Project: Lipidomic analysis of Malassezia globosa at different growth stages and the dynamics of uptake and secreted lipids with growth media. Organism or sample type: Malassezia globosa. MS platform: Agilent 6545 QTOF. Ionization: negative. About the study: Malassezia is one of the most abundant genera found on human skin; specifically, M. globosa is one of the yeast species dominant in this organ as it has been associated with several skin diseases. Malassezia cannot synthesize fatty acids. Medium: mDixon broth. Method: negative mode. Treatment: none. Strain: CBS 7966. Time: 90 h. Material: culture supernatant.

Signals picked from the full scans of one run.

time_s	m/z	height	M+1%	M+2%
123	459.274	2.8e3	36	-
123	489.305	2.6e3	-	-
123	467.303	1.0e4	37	8
123	326.189	7.2e3	-	-
123	732.498	2.7e3	44	-
124	852.599	4.3e3	54	-
126	460.308	1.9e4	28	6
127	315.255	4.3e3	19	-
127	431.301	3.0e3	-	-
130	430.297	7.7e3	-	-
132	284.224	4.6e3	-	-
134	334.240	1.5e4	26	3
135	358.240	3.4e3	-	-
138	136.862	4.6e3	-	-
153	310.240	7.8e3	28	-
154	591.356	1.4e4	40	-
159	125.900	2.8e3	-	-
163	119.036	4.4e3	-	-
163	251.203	2.9e3	27	-
163	982.990	3.1e3	-	-
168	465.287	1.2e4	26	7
172	455.259	5.2e3	-	-
172	419.282	1.8e5	27	4
172	839.569	1.4e4	56	17
172	463.289	4.6e3	31	-
172	339.201	3.4e3	22	-
173	311.170	4.5e3	16	-
173	325.185	3.9e3	-	-
173	384.255	2.8e3	38	-
173	298.240	5.4e3	-	-
176	1033.988	8.8e4	20	-
176	982.990	3.4e3	-	-
181	337.259	9.8e3	12	-
182	336.256	4.2e4	21	3
182	360.256	6.7e3	-	-
191	172.831	3.6e3	-	-
198	324.256	3.6e3	23	-
199	386.272	3.3e3	40	-
214	283.265	4.0e3	-	-
214	336.256	3.2e3	-	-
215	435.313	2.8e3	25	-
219	169.834	2.6e3	-	-
224	338.252	3.0e3	21	-
224	356.263	2.7e3	28	25
225	625.519	5.3e3	41	11
225	375.252	3.3e3	26	-
225	312.256	1.4e5	18	2
225	112.986	1.1e4	-	-
232	170.833	3.8e3	-	-
246	271.229	1.3e4	24	-
248	1033.988	8.7e4	-	-
255	338.272	9.8e4	24	4
267	326.272	4.8e3	-	-
267	338.271	5.1e3	30	-
269	271.229	3.8e3	26	-
276	838.585	3.1e3	55	26
281	297.245	5.5e3	21	-
287	326.271	3.8e3	27	-
287	838.585	3.7e3	56	22
304	297.244	3.6e3	25	-
316	797.559	5.2e3	59	24
318	301.218	3.4e3	-	-
342	169.834	2.9e3	-	-
351	1033.988	9.1e4	-	-
355	340.287	5.4e4	20	3
356	401.292	2.6e3	26	-
361	445.318	4.8e3	25	-
364	489.345	4.0e3	34	-
366	533.371	4.6e3	42	10
366	577.398	3.7e3	36	-
366	621.424	4.2e3	43	13
367	665.451	3.7e3	33	-
372	327.234	3.1e3	31	-
374	253.218	4.7e3	-	-
376	299.260	5.6e3	22	-
380	203.016	4.1e3	-	-
386	339.201	4.7e3	26	-
386	325.185	5.4e3	22	-
387	311.170	4.0e3	-	-
389	303.234	1.1e4	28	4
395	822.590	5.3e3	59	17
400	279.234	4.1e4	19	-
403	329.250	3.8e3	36	-
408	204.018	4.1e3	-	-
410	159.009	1.3e4	-	-
414	781.564	3.7e3	61	21
420	157.015	2.9e3	-	-
420	781.564	6.9e3	54	19
421	205.014	5.7e3	-	-
421	130.017	6.0e3	-	-
425	202.019	4.1e3	-	-
425	982.990	2.7e3	-	-
425	130.000	3.0e3	-	-
426	131.014	6.3e3	-	-
427	158.012	8.8e3	-	-
431	130.996	5.2e3	-	-
434	175.004	3.8e3	-	-
435	203.016	4.5e3	-	-
436	487.310	3.8e3	-	-
439	239.060	3.0e3	-	-
439	382.334	2.7e3	-	-
439	305.250	5.2e3	21	-
440	423.296	4.9e3	25	-
440	745.612	3.1e3	41	-
440	325.185	1.4e4	21	7
440	339.201	1.1e4	21	4
440	311.170	1.1e4	21	-
440	415.251	6.9e3	25	16
440	293.178	5.4e3	25	-
440	437.311	4.6e3	39	17
440	387.239	3.7e3	31	-
440	255.234	1.8e5	17	2
440	414.254	4.5e3	-	-
440	409.280	3.6e3	42	-
440	297.154	2.9e3	-	-
441	511.475	3.2e3	43	-
442	417.323	2.9e3	-	-
444	130.000	2.8e3	-	-
444	132.868	2.7e3	-	-
444	130.997	4.8e3	-	-
445	130.017	4.2e3	-	-
446	203.016	3.6e3	-	-
446	204.018	3.5e3	-	-
446	134.865	2.9e3	-	-
447	205.014	4.6e3	17	-
448	158.012	8.4e3	-	-
448	487.311	4.3e3	-	-
448	157.015	2.8e3	-	-
449	175.004	2.7e3	-	-
449	159.009	1.1e4	-	-
449	202.019	3.5e3	-	-
449	486.313	2.6e3	-	-
449	131.014	6.5e3	-	-
453	325.185	1.1e4	23	7
453	339.201	9.2e3	25	-
453	293.178	5.4e3	19	-
453	451.327	4.7e3	33	-
453	437.311	4.1e3	35	24
453	745.613	3.2e3	51	-
453	423.295	3.2e3	33	-
453	413.254	2.9e3	-	-
453	281.250	3.4e5	22	3
453	311.169	1.0e4	24	-
453	441.267	7.5e3	24	13
453	563.506	6.4e3	50	10
453	440.270	5.3e3	-	-
453	313.079	4.6e3	35	26
454	165.041	3.3e3	-	-
454	417.324	3.2e3	-	-
454	239.060	2.9e3	-	-
454	223.029	2.6e3	-	-
455	133.011	2.6e3	-	-
463	281.250	5.7e3	-	-
463	726.533	5.0e3	66	18
470	745.612	6.2e3	-	-
471	746.616	3.1e3	-	-
482	982.990	3.3e3	-	-
483	765.568	2.8e3	58	20
484	134.865	3.6e3	-	-
489	1033.988	8.5e4	-	-
491	132.868	2.8e3	-	-
495	202.019	4.3e3	-	-
496	174.007	2.6e3	-	-
497	702.534	1.8e4	49	13
499	203.016	4.7e3	-	-
503	175.004	3.5e3	-	-
506	1034.991	1.8e4	-	-
507	130.000	3.5e3	-	-
507	728.550	1.1e4	56	15
513	486.313	3.7e3	-	-
521	165.041	4.0e3	-	-
521	417.323	3.2e3	27	-
521	283.265	4.3e4	19	3
521	119.036	4.2e3	-	-
521	443.283	2.8e3	-	-
522	661.441	3.7e3	56	-
532	165.041	3.3e3	-	-
532	325.186	3.0e3	-	-
532	417.323	2.7e3	40	-
533	479.358	3.3e3	46	-
537	1033.988	8.9e4	-	-
547	710.538	5.6e3	56	18
548	202.019	5.0e3	-	-
568	730.565	5.3e3	60	19
576	686.538	3.7e3	48	-
581	982.990	3.0e3	-	-
596	686.539	1.6e4	48	16
605	712.554	1.0e4	55	20
608	645.512	9.7e3	42	-
620	671.528	4.1e3	50	-
648	1035.992	4.0e3	-	-
673	203.016	5.2e3	-	-
681	714.570	3.8e3	58	-
690	1033.988	8.7e4	-	-
702	545.349	3.0e3	-	-
711	729.618	7.7e3	51	15
714	931.209	3.1e3	68	57
756	675.523	3.2e3	49	-
765	629.517	2.3e4	43	11
768	1033.988	8.8e4	-	-
